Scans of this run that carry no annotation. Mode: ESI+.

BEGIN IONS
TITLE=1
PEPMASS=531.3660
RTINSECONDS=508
129.9916 36
175.1335 39
187.0084 67
224.9575 45
248.8891 37
250.8664 35
300.9323 42
336.9284 45
366.8309 34
371.1636 100
372.1671 35
390.9939 35
421.8574 39
449.1944 35
END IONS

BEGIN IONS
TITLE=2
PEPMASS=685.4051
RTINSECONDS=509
104.9924 61
184.8996 100
269.0015 46
278.9807 46
360.2196 68
374.1346 52
375.9214 46
388.8271 46
412.2176 51
449.5493 60
550.7642 52
627.1682 53
630.2846 51
682.8907 47
END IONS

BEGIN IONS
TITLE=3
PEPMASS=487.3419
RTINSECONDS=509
105.0047 63
163.0365 75
187.9964 72
244.9489 65
253.9376 80
313.0363 68
320.9671 65
344.9998 72
365.1403 75
395.4149 100
402.1539 68
465.1477 72
469.2654 65
475.0622 78
END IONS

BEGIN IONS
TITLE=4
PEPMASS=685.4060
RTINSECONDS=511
184.8952 37
273.0146 48
293.0136 50
357.1492 100
357.2290 38
358.1618 42
375.1471 42
388.9567 43
395.8938 37
432.8425 38
440.1630 52
504.7983 37
520.0808 37
643.0750 37
END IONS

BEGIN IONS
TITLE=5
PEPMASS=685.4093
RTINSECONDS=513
184.8905 32
186.9933 35
195.2191 39
270.0228 38
348.8260 35
357.1470 100
360.1326 35
367.1326 32
379.9343 34
522.1733 42
538.8680 51
542.1367 32
544.9230 35
668.3767 38
END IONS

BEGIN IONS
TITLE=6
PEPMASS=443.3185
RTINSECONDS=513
166.0850 84
174.8970 98
222.1067 98
262.9881 90
283.1180 88
324.6507 98
327.1097 98
340.3213 90
343.1261 100
352.6769 92
353.1933 96
359.2425 86
360.1703 86
437.1766 88
END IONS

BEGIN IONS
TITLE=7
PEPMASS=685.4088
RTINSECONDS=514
61.9175 51
147.1258 51
165.0106 48
184.8876 48
244.9278 45
268.9999 54
313.8747 60
355.1764 56
357.1477 100
359.1374 44
371.1715 71
375.0434 59
411.0118 46
527.3443 48
END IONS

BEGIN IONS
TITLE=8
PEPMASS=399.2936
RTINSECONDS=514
117.9567 17
133.9740 21
151.9699 19
156.9633 21
170.9876 18
212.0232 18
267.7210 19
317.1420 19
338.9730 18
349.0047 20
357.1498 100
358.1552 19
372.2604 17
397.2762 20
END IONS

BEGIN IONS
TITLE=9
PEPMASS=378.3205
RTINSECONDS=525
104.9914 74
146.0785 74
151.9627 88
235.1739 68
236.0560 93
242.9247 86
254.8230 86
265.0695 65
300.8955 100
305.0456 65
309.0179 95
335.1143 70
337.1268 67
338.9732 68
END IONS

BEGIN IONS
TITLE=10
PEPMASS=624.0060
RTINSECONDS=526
186.9998 4
209.9669 3
291.9514 4
309.9546 4
352.9718 3
357.1566 4
415.9821 3
455.9947 4
456.9886 4
475.9933 5
478.0022 8
540.0092 20
558.0434 5
622.0324 100
END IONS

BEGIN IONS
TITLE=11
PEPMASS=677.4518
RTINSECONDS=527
186.9991 51
221.1477 50
259.0306 57
269.0044 82
269.9940 47
352.9728 49
369.9011 45
394.0292 46
455.8589 47
468.7197 43
495.2644 61
551.3224 100
618.1382 43
663.4706 88
END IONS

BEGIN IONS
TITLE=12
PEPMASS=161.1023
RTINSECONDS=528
78.9048 15
92.0582 11
110.9055 13
117.0449 12
119.0594 10
120.9583 8
129.0188 10
131.0595 45
132.0686 100
133.0745 9
133.0915 10
145.0827 31
146.0849 30
147.0813 10
END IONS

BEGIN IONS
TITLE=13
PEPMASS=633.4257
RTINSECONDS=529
184.8961 100
204.0641 81
269.0144 70
301.2232 63
355.2552 81
378.3628 98
386.9918 89
409.3245 71
411.9034 63
431.9415 76
447.0196 67
491.5327 87
550.7185 70
616.4831 68
END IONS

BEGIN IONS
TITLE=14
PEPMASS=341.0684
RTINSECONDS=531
177.0475 17
180.1409 16
181.0682 14
213.0073 100
215.0069 34
223.0054 22
225.0103 14
227.0252 42
229.0241 29
230.0395 14
237.0244 24
238.0218 16
239.0148 20
243.0398 16
END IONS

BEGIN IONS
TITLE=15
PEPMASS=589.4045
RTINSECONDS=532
123.0894 22
184.8962 23
186.9965 26
262.9943 23
264.9955 22
270.0107 26
280.9483 21
344.9910 33
345.9938 25
404.0638 25
429.0460 23
470.7718 20
531.5048 24
587.5483 100
END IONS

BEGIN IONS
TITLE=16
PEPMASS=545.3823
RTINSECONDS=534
109.0995 74
189.1303 66
189.1659 71
217.1183 75
244.8972 79
258.9574 72
268.3077 74
288.9305 82
300.9443 69
313.0586 90
323.9965 69
338.9372 100
369.9245 90
375.1444 67
END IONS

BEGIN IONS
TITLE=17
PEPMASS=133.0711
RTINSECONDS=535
84.0947 23
92.0488 100
92.0680 18
93.0544 30
104.0535 19
104.0961 19
117.0473 28
118.0542 54
118.1558 22
119.0589 23
131.0643 50
END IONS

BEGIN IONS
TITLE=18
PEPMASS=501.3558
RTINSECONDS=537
133.0918 65
147.0923 85
174.9002 68
175.0376 85
187.9993 80
255.1219 100
268.9904 77
300.8131 71
301.1029 88
365.9725 61
371.0841 65
421.1900 88
431.1449 59
480.0460 91
END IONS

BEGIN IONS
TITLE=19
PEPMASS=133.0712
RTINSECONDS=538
66.9713 29
89.9507 26
91.0101 14
92.0523 100
93.0564 70
94.8731 18
106.0613 35
118.0499 24
118.0672 33
119.0546 22
121.1577 32
129.9877 38
131.0599 93
END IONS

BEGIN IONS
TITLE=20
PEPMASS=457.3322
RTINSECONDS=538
104.9867 87
163.0397 75
184.8989 94
186.9897 62
187.8581 71
208.0466 87
211.9947 66
219.9935 71
232.9655 72
235.0554 65
274.9806 63
320.9861 63
356.2386 66
413.2655 100
END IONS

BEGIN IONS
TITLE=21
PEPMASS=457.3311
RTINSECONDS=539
104.9875 100
129.9958 49
177.1616 52
184.8883 52
186.9944 84
265.9678 58
269.0186 50
270.0242 56
319.0086 51
331.0216 74
342.2410 52
343.2530 51
371.1652 52
404.7281 53
END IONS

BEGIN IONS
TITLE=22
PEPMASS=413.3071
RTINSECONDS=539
133.0806 89
164.9241 91
186.9926 66
255.0631 88
257.0444 83
269.1849 64
307.0294 63
327.2552 88
331.2062 73
334.1913 73
337.0366 64
373.2062 72
376.0968 70
387.2308 100
END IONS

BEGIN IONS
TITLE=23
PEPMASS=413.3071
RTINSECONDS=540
104.9909 93
130.8509 52
133.0734 64
227.0217 83
227.1116 65
246.7495 57
247.0808 54
255.0683 100
255.9106 68
256.0538 61
270.9955 59
332.2964 55
335.6507 77
411.1141 59
END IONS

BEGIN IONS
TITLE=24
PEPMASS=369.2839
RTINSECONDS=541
87.8657 51
103.9340 61
104.9912 62
145.0735 68
194.9839 53
213.0113 59
222.0129 55
223.0061 100
226.0131 75
227.0367 48
243.0525 49
257.0505 64
267.0424 60
307.8314 61
END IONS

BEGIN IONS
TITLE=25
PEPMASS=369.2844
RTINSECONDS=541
104.9868 88
124.8964 39
124.9320 35
199.0001 40
213.0200 76
215.0042 55
221.9949 60
226.0099 37
239.0510 43
255.0569 100
256.0631 38
257.0560 37
260.1236 44
270.2036 42
END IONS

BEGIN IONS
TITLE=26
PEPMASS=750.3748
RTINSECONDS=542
97.0922 16
233.1447 21
246.9493 16
269.0085 17
385.8855 19
390.8979 16
432.9764 16
585.0297 18
694.4054 17
709.3718 100
710.3831 70
711.3904 59
711.8112 18
712.3938 27
END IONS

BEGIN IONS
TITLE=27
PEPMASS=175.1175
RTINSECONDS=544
80.0272 2
92.0508 2
119.0598 4
126.9293 2
131.0618 24
132.0686 100
133.0735 15
134.0940 4
136.9601 2
145.0771 14
146.0827 8
147.0880 4
157.0748 4
172.1054 3
END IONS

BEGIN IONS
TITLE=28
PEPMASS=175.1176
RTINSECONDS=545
87.0194 2
99.9046 2
104.0483 3
106.0590 2
115.9654 2
119.0592 6
123.8673 3
131.0605 30
132.0695 100
133.0729 11
145.0773 24
146.0832 2
159.1010 2
160.1005 3
END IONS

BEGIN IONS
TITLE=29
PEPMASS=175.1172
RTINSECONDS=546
113.0628 3
115.9719 3
119.0615 7
122.8777 3
131.0608 42
132.0690 100
133.0714 10
135.9008 3
145.0764 22
146.0807 6
158.0855 3
159.0975 5
160.0958 3
173.1126 3
END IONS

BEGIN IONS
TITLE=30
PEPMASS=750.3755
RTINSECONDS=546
269.0007 15
341.3137 16
401.2426 14
428.9471 13
503.1508 13
575.4875 14
607.3642 15
694.3370 15
709.3814 100
710.3806 48
711.3925 49
711.4694 18
713.7063 14
725.8008 14
END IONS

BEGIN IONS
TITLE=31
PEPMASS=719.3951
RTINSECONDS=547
101.0629 79
186.9947 75
188.1253 76
195.1060 83
228.9872 92
269.0040 78
308.1401 100
370.2137 92
474.9188 81
495.2619 78
535.8231 79
539.9185 81
565.4045 78
678.4835 79
END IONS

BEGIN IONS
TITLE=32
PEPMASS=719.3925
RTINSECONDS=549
148.9505 37
177.0609 35
228.9829 80
269.0036 38
275.1008 35
357.8844 42
371.1677 100
393.0553 35
397.1226 35
441.1996 34
511.1688 34
576.8909 33
620.8370 38
634.4375 33
END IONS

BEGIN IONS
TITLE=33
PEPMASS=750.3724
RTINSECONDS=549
306.8549 12
478.1914 11
478.6703 13
491.8292 13
514.4020 13
584.3516 12
644.9189 14
667.0123 11
694.3895 14
709.3772 100
710.4053 38
711.4048 50
712.3926 26
746.9266 12
END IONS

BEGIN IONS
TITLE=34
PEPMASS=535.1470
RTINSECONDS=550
104.9914 19
128.9524 13
129.9855 12
209.0518 14
281.2617 13
332.9054 12
348.8867 12
371.1649 100
372.1699 24
373.1943 14
388.0800 12
390.1944 12
488.3251 15
532.3718 19
END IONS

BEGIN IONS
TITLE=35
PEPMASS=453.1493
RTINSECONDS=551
145.0853 12
152.1152 11
182.9143 13
184.8910 13
192.9622 13
250.8870 14
268.9913 12
312.2995 17
348.8760 13
363.9180 12
371.1731 100
372.0968 13
372.1693 18
389.1630 14
END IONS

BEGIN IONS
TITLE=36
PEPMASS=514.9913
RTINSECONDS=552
104.9923 54
128.9505 11
129.9912 20
147.0877 14
161.0250 14
162.0030 13
175.0347 15
184.8849 21
184.9922 13
186.9996 100
187.9910 12
269.0011 30
305.1542 12
513.4263 12
END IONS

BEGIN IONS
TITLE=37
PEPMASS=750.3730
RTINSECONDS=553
184.9073 11
186.9942 24
219.0982 13
228.9796 15
260.9264 11
270.9105 11
291.8758 16
386.9767 15
434.9779 13
694.3383 12
709.3784 100
710.3887 61
711.3837 56
712.4133 28
END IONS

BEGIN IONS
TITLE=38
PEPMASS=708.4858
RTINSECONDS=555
228.9759 15
268.9886 14
439.2046 33
495.2650 69
496.2695 24
497.2684 19
551.3282 100
552.3258 23
553.3491 15
607.3871 69
608.3894 21
609.4048 20
663.4545 41
664.4537 21
END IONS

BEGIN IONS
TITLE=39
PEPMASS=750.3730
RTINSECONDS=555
104.9886 12
206.9177 13
227.1980 18
230.0243 15
337.9527 13
416.9560 13
561.5518 16
665.0151 13
709.3832 100
710.3746 63
711.1842 13
711.3790 77
712.3995 34
714.3962 13
END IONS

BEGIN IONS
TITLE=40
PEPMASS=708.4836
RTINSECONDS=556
439.2017 25
495.2755 100
496.2761 29
551.3289 74
552.3229 25
553.3300 15
563.2639 15
587.0317 15
590.1676 15
607.3892 90
608.4014 40
663.4599 59
664.4647 25
665.4733 15
END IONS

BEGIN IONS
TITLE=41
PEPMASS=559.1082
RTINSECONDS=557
184.8828 58
224.0689 60
225.0723 86
227.0525 59
228.9859 62
279.1581 63
287.0139 58
297.0967 65
356.0925 100
357.0707 78
371.2307 58
373.0869 76
518.3429 64
538.2751 60
END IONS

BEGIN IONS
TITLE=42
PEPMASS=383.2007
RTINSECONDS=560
104.9991 15
143.0114 11
209.1727 10
213.0589 12
217.0893 13
218.9979 11
228.0446 16
237.0538 15
265.0475 16
301.2131 100
302.2129 37
304.2100 13
336.1135 11
340.0881 10
END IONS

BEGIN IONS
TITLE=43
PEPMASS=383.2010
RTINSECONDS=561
184.8883 22
212.0065 13
221.9980 13
227.0337 31
237.0207 17
237.1241 13
255.0549 27
265.0572 14
265.1252 13
269.0261 14
287.1339 16
301.2143 100
302.2184 32
340.2787 14
END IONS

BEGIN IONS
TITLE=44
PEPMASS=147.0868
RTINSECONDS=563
87.0399 2
92.0471 2
104.0544 2
105.0499 1
111.0105 2
118.0089 2
118.0569 2
119.0612 11
130.8826 1
131.0615 59
131.9610 2
132.0690 100
133.0697 14
145.0723 2
END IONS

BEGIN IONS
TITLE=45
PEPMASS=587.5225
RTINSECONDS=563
154.9858 91
175.0398 87
206.8923 74
211.9832 93
314.2209 74
329.1932 87
341.2918 87
422.0315 80
464.2022 100
507.3322 83
508.9818 81
545.1526 98
557.7797 85
572.3007 74
END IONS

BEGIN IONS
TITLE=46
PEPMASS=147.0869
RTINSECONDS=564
50.9426 1
51.0744 1
70.0645 1
92.0473 4
104.0506 4
105.9488 1
117.8536 2
118.0590 2
119.0626 11
120.0712 1
131.0617 44
132.0692 100
133.0706 11
145.0737 2
END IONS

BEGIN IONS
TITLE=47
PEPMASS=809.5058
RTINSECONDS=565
104.9951 5
132.0608 7
145.0904 6
146.8780 6
147.0932 100
147.1481 12
148.0980 14
268.9958 5
400.9407 5
453.1398 7
565.1157 6
567.2083 7
598.1818 6
629.1702 6
END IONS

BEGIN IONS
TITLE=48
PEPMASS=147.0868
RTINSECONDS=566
52.0513 1
82.0863 1
92.0488 3
94.8848 2
104.0492 1
112.9319 1
117.9032 2
119.0612 9
120.0638 3
131.0618 52
131.9429 1
132.0688 100
133.0726 11
145.0816 3
END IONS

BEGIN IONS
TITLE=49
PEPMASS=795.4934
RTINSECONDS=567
122.9351 12
130.1557 12
131.1672 13
133.0761 100
134.0786 21
135.0861 13
227.1984 11
269.0118 11
348.9128 14
357.1589 14
634.4178 13
645.3941 14
687.2762 15
793.5701 76
END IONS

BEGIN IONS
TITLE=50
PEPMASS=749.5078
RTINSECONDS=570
161.0323 9
227.1952 9
338.9079 10
356.9107 11
462.2546 10
611.4189 9
612.5701 11
631.4113 10
693.3606 12
709.3770 100
710.3796 61
711.3878 81
712.3855 26
714.4210 11
END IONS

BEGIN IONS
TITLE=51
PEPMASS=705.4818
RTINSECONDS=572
184.8900 14
266.8849 12
374.8942 13
439.2076 22
443.2948 14
495.2709 65
496.2694 47
496.3229 15
551.3348 71
552.3282 28
607.3933 89
608.3937 36
663.4529 100
664.4654 52
END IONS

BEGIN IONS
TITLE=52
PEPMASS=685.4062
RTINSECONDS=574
92.9133 75
119.0589 75
129.9877 86
206.9236 84
283.2762 73
358.0085 75
466.9394 75
492.5879 81
519.2391 75
614.7227 73
654.4427 91
665.4670 100
669.6390 75
683.4375 91
END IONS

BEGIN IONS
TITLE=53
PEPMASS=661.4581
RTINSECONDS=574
104.9928 69
105.0091 63
186.9950 92
259.2005 49
357.2488 56
381.3050 51
439.1974 66
494.8811 66
495.2668 80
551.3295 100
603.3715 51
607.3573 67
607.4084 87
659.4463 79
END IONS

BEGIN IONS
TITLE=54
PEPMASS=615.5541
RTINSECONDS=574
133.0872 60
226.8716 50
266.8958 47
291.8854 100
291.9771 48
309.9559 53
310.3516 53
357.0910 61
371.1557 65
372.1761 47
429.2663 54
493.0823 48
595.4357 63
612.0287 57
END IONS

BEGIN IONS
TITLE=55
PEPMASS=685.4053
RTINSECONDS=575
104.9951 56
184.8884 48
187.0063 52
198.9920 45
244.9973 52
265.7994 56
342.8112 45
366.8412 59
414.9091 49
426.8705 67
479.2413 48
519.2901 46
545.3679 45
683.4377 100
END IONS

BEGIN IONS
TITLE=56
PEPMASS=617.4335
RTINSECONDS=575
185.8957 19
186.9964 28
291.8941 16
343.7950 19
371.1558 21
371.1999 22
373.9751 22
392.9023 19
403.8767 18
429.3599 17
477.9951 19
540.0239 20
552.9255 18
615.5943 100
END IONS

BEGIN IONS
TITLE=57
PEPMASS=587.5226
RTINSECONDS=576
128.9584 71
184.8946 100
186.9961 83
192.0242 85
343.2348 75
350.8140 86
385.1871 81
406.8555 73
420.9910 86
503.4302 75
535.9759 81
543.1356 95
562.2417 76
585.3674 75
END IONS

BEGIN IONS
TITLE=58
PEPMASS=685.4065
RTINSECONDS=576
135.1138 61
147.0927 63
227.9694 77
228.9875 100
268.9988 59
284.8147 73
351.8124 59
357.8094 63
384.8900 69
429.2645 67
433.8127 57
531.2529 60
565.0594 57
683.4553 64
END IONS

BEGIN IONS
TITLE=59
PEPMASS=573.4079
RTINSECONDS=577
184.8925 48
195.0727 40
244.9596 59
246.9462 57
265.0345 48
266.8938 100
267.1657 48
267.9073 43
268.9009 46
269.0001 43
291.9094 47
323.1560 42
389.3269 43
487.2974 39
END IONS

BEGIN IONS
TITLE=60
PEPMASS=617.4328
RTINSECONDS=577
161.1207 14
185.8927 13
187.0000 14
228.9957 18
266.8960 21
286.1184 14
304.1023 14
341.1633 13
390.8940 15
433.9742 13
474.9449 16
531.3308 14
540.0183 31
615.5801 100
END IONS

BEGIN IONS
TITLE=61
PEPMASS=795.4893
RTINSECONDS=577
85.9874 11
100.8811 11
119.8327 9
133.0766 100
134.0778 22
188.9691 11
221.1809 10
264.8920 8
268.9760 8
391.8185 9
421.2638 9
463.7268 10
529.1969 9
650.3189 11
END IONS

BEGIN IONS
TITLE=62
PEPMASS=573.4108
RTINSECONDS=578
104.9882 68
184.8863 100
184.9744 58
186.9912 61
246.9509 78
259.9981 65
261.0188 71
268.9930 58
270.8312 60
327.2256 73
346.7935 58
385.1810 99
413.3661 62
445.0503 69
END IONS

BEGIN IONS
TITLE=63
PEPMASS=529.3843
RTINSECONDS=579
98.9825 86
107.8898 100
173.0145 83
184.8881 86
277.0984 74
282.2765 79
310.3483 74
323.1559 83
344.8276 79
352.6968 76
355.3343 90
467.3394 83
504.5320 76
527.3338 88
END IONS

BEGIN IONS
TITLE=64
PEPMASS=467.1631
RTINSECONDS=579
104.9864 9
142.9447 11
184.8881 28
199.0057 13
213.0239 10
218.1246 9
225.0811 12
303.2186 11
379.1205 12
385.1825 100
386.1810 40
403.2016 12
429.1490 11
464.3264 10
END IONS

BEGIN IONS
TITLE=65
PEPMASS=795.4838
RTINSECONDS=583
55.0062 8
112.8619 8
129.9944 7
133.0767 100
134.0752 15
246.9521 9
274.9968 7
326.8517 7
382.8206 7
385.1826 9
611.3102 7
685.4205 14
719.4654 8
793.5289 10
END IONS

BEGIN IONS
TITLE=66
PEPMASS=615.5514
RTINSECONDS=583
212.9743 59
227.0062 61
241.0873 62
303.8592 60
326.0576 52
350.8428 49
365.1624 52
366.8135 52
386.1975 51
449.1921 56
449.3734 100
453.1651 87
613.2095 54
613.4706 60
END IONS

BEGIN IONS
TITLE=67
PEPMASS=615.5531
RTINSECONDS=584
184.8920 100
211.1301 61
268.9924 56
287.0005 54
291.8960 63
305.7832 54
308.8719 56
320.9793 66
328.9625 54
372.1657 56
427.2113 56
471.8386 67
546.2446 57
613.5300 57
END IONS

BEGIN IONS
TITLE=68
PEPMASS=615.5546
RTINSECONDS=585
141.1129 84
175.1242 70
186.9962 100
187.9919 73
222.2086 75
228.8953 70
228.9855 82
283.2834 73
315.8872 79
333.0945 79
450.9778 81
548.9252 73
612.4234 79
612.9353 88
END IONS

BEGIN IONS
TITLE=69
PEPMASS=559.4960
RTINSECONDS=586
129.9539 85
186.9993 98
211.9950 87
224.8904 96
250.8932 81
271.9555 81
305.1368 100
315.1123 87
403.1890 85
403.2284 88
423.2992 83
450.9313 90
459.2544 83
493.0874 83
END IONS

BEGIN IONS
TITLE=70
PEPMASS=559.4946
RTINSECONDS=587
118.8704 61
147.0974 49
184.8825 53
186.8757 53
314.9725 52
394.4212 53
403.2066 63
460.9821 56
461.2939 88
546.4773 48
549.3447 64
557.4485 100
557.4844 76
557.5361 52
END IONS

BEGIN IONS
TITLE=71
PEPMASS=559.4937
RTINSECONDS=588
129.9923 60
175.1319 61
318.2487 72
331.2276 65
385.2008 56
395.0093 57
403.1890 57
413.0109 62
423.8636 66
445.8903 73
484.6758 59
520.2549 100
557.4940 68
557.7280 74
END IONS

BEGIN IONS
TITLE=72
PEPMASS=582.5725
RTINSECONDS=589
154.9041 8
185.8954 8
209.1869 9
228.9956 10
254.2497 8
281.2944 56
282.2829 100
283.2893 46
299.3101 43
300.3066 14
476.3196 8
531.0236 9
537.5446 34
538.5523 17
END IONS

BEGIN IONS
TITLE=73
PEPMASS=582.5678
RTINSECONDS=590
220.9294 4
247.1116 4
253.9746 5
254.2591 4
280.2661 5
281.2979 27
282.2812 100
283.2826 24
299.3108 51
300.3159 13
504.0271 5
537.3198 5
537.5368 16
538.5410 11
END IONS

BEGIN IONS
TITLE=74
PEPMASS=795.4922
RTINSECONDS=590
121.8481 11
133.0505 10
133.0773 100
134.0812 9
135.8544 10
136.1095 11
147.0947 9
173.0144 11
333.0249 11
537.2460 10
537.9100 9
631.3405 10
632.5453 12
634.3721 9
END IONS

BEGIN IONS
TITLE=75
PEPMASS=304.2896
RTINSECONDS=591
91.0526 18
91.0726 15
130.1055 13
160.9817 8
162.9050 16
184.8825 19
212.2395 100
213.2437 20
222.9854 12
223.0774 9
231.1265 10
262.1413 11
286.1583 12
286.2121 11
END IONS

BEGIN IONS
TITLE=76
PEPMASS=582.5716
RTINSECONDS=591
166.1162 6
202.1117 7
241.9804 7
281.2993 48
282.2795 100
283.2886 19
283.3338 7
284.3216 12
299.3065 50
300.3112 20
367.6824 7
537.5314 26
538.5443 19
580.4062 6
END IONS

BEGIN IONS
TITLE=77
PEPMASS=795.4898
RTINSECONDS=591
112.9443 8
133.0765 100
134.0783 12
134.1146 10
135.0850 11
175.1165 25
249.8857 8
255.0645 8
368.2164 10
376.3004 9
394.2622 11
608.4275 8
633.1202 8
688.4225 8
END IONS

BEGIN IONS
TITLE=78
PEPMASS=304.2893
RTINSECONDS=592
91.0552 78
92.0603 20
104.9908 24
108.0758 26
122.0964 22
134.1032 23
140.9804 18
175.1239 21
183.0916 18
184.9004 44
212.2363 100
213.2379 21
213.2631 23
241.0813 18
END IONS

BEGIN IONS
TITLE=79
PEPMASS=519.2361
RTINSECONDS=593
157.1470 20
197.0746 23
208.0436 21
218.1304 20
236.8361 25
288.0049 22
307.1073 32
308.1069 19
363.1747 31
364.1517 22
365.1665 25
381.2972 20
419.2320 22
517.3751 100
END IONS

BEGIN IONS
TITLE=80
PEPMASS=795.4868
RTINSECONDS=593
133.0769 100
134.0795 9
136.1119 6
137.1043 6
175.1291 8
186.9923 6
279.0149 7
547.0529 7
577.0865 7
626.2394 6
687.6094 13
742.5090 6
793.5861 9
793.9824 7
END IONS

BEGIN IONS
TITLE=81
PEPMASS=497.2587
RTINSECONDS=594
79.9010 15
104.9905 17
173.0719 15
243.1977 15
251.0156 16
263.1952 15
309.1146 19
385.1532 19
427.2146 18
441.2182 100
442.2105 29
443.2227 26
457.2272 14
494.5978 15
END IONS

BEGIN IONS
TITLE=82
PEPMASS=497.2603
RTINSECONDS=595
147.0972 15
173.1008 15
224.0976 16
225.1497 16
237.0413 14
250.0998 13
330.2619 14
404.0798 13
420.3866 13
441.2173 100
442.2222 60
459.2283 13
494.5553 17
494.6026 13
END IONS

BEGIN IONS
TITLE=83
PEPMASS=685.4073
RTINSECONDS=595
147.0955 7
374.2552 3
394.6773 3
497.2765 7
519.2609 100
520.2715 39
521.0217 5
521.2650 5
521.2921 7
543.1809 3
582.8192 4
601.3950 3
683.2566 6
683.2937 6
END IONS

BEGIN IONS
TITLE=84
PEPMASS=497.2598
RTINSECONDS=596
104.9950 28
133.0783 28
175.0321 31
295.1361 29
338.7510 28
359.1350 26
369.3057 26
387.2074 28
413.3308 30
441.2159 100
442.2290 35
443.2578 28
493.7060 24
495.5664 25
END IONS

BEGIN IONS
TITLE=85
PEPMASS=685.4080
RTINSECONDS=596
137.1232 5
147.0897 8
184.8900 5
221.1102 6
428.1985 6
502.3597 5
510.9943 5
519.2636 100
520.2660 46
521.2803 11
601.2531 7
608.4388 5
683.2850 6
683.4556 10
END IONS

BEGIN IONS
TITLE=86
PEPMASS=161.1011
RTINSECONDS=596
104.0496 17
118.9940 15
119.0611 39
131.0667 20
132.0701 100
133.0722 41
133.1586 16
135.1094 17
137.8601 21
144.0717 17
144.0932 16
145.0786 74
146.0832 22
158.0833 14
END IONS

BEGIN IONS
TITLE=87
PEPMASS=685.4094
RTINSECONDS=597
147.0955 8
147.1335 7
175.1267 6
269.0083 6
275.1157 6
381.1346 7
467.4256 7
519.2623 100
519.3499 7
520.2708 31
521.2738 8
607.0804 6
683.2639 8
683.4879 6
END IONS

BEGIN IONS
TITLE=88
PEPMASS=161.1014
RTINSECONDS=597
104.0475 13
107.0714 11
116.8388 9
119.0619 15
131.0613 29
132.0678 100
134.1091 10
135.9033 8
142.9186 10
145.0798 28
146.0828 23
146.1035 10
147.1023 8
159.1052 9
END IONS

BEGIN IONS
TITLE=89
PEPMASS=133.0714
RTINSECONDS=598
78.9845 21
92.0508 51
93.0821 12
104.0503 19
105.0479 8
107.0755 13
108.8836 15
114.8908 23
118.0552 23
119.0698 16
131.0603 100
END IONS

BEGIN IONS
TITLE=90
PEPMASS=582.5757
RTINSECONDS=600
186.9924 17
281.3034 39
282.1396 16
282.2802 100
283.2814 47
284.2881 23
299.2599 11
299.3062 70
300.3062 21
505.2784 12
537.5529 21
538.5215 19
538.5491 14
544.9995 10
END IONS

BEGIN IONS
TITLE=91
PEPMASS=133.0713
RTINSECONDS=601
54.0852 24
76.0900 19
85.8731 17
92.0476 33
93.0557 17
95.0941 13
103.8752 16
106.0716 24
111.0965 18
118.0504 19
118.0694 24
125.8406 13
131.0596 100
131.0807 14
END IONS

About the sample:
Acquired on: impact
Extract: aerosol headspace collection
Method: injection 10 uL
Material: sea spray aerosol
Study: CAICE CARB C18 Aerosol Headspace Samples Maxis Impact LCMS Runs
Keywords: CAICE
Accession: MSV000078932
